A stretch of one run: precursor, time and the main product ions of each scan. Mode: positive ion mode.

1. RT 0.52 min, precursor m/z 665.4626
- Vs (50-100%): 609.397; 553.334; 497.271; 496.268; 440.206
- S (15-50%): 665.466; 608.394; 552.331; 441.209; 439.202; 385.146; 384.143; 383.140; 329.083; 328.081; 327.077
- M (4-15%): 551.328; 495.265

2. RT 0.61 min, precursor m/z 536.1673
- Vs (50-100%): 299.061
- S (15-50%): 167.055; 149.045
- M (4-15%): 503.106; 415.036; 359.027; 344.976; 283.030; 281.050; 239.094; 225.042; 91.057
- W (0-4%): 519.138; 454.170; 266.998; 265.019; 223.063; 221.084

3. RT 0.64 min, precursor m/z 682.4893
- Vs (50-100%): 665.459; 609.397; 497.271; 496.268
- S (15-50%): 553.334; 552.331; 441.209; 440.206; 385.146; 384.143; 328.081
- M (4-15%): 608.393; 495.265; 439.202; 383.140; 329.083; 327.077
- W (0-4%): 73.939

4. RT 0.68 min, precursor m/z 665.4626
- Vs (50-100%): 609.396; 553.334; 497.271; 496.268; 440.206
- S (15-50%): 665.460; 608.393; 552.331; 441.209; 385.146; 384.143; 383.140; 329.083; 328.081; 327.077
- M (4-15%): 495.265; 439.202
- W (0-4%): 551.328

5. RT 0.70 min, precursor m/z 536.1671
- Vs (50-100%): 299.061
- S (15-50%): 167.055; 149.045
- M (4-15%): 503.107; 415.036; 359.027; 344.976; 283.030; 281.050; 239.094; 225.042; 91.057
- W (0-4%): 519.138; 454.170; 266.998; 265.019; 223.063; 221.084

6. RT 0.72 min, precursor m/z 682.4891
- Vs (50-100%): 665.459; 609.396; 497.271; 496.268
- S (15-50%): 553.334; 552.331; 441.209; 440.206; 385.146; 384.143; 328.081
- M (4-15%): 608.393; 495.265; 439.202; 383.140; 329.083; 327.077
- W (0-4%): 73.939

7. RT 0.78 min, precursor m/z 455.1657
- Vs (50-100%): 455.167
- W (0-4%): 352.832; 225.976; 114.893; 112.895; 102.853; 61.023

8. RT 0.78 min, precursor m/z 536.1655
- Vs (50-100%): 299.061
- S (15-50%): 167.055
- M (4-15%): 503.107; 415.036; 359.028; 344.976; 283.030; 281.050; 239.095; 225.042; 149.045; 91.057; 73.047
- W (0-4%): 519.136; 284.331; 265.019; 223.063; 221.084

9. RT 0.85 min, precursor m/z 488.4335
- Vs (50-100%): 430.379; 165.091; 112.896
- S (15-50%): 452.965; 411.980; 409.212; 395.008; 394.441; 336.138; 318.231; 315.690; 289.214; 150.142; 140.143; 116.074; 114.893; 97.863; 91.041

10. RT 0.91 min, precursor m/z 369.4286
- Vs (50-100%): 369.427
- S (15-50%): 312.268; 284.236; 171.116
- M (4-15%): 255.209
- W (0-4%): 195.225; 181.042; 111.873; 78.090

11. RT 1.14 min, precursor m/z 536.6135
- Vs (50-100%): 536.612
- S (15-50%): 299.061
- M (4-15%): 300.062; 167.055
- W (0-4%): 504.107; 503.107; 416.036; 415.037; 359.027; 344.976; 284.330; 283.030; 281.050; 239.095; 223.063; 149.045; 112.896; 73.047

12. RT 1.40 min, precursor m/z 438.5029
- Vs (50-100%): 202.180
- S (15-50%): 438.502
- M (4-15%): 102.091
- W (0-4%): 114.893; 112.896

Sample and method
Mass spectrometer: Thermo Fusion
Method: positive ion mode
Material: metabolite standards
Run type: standard
Study: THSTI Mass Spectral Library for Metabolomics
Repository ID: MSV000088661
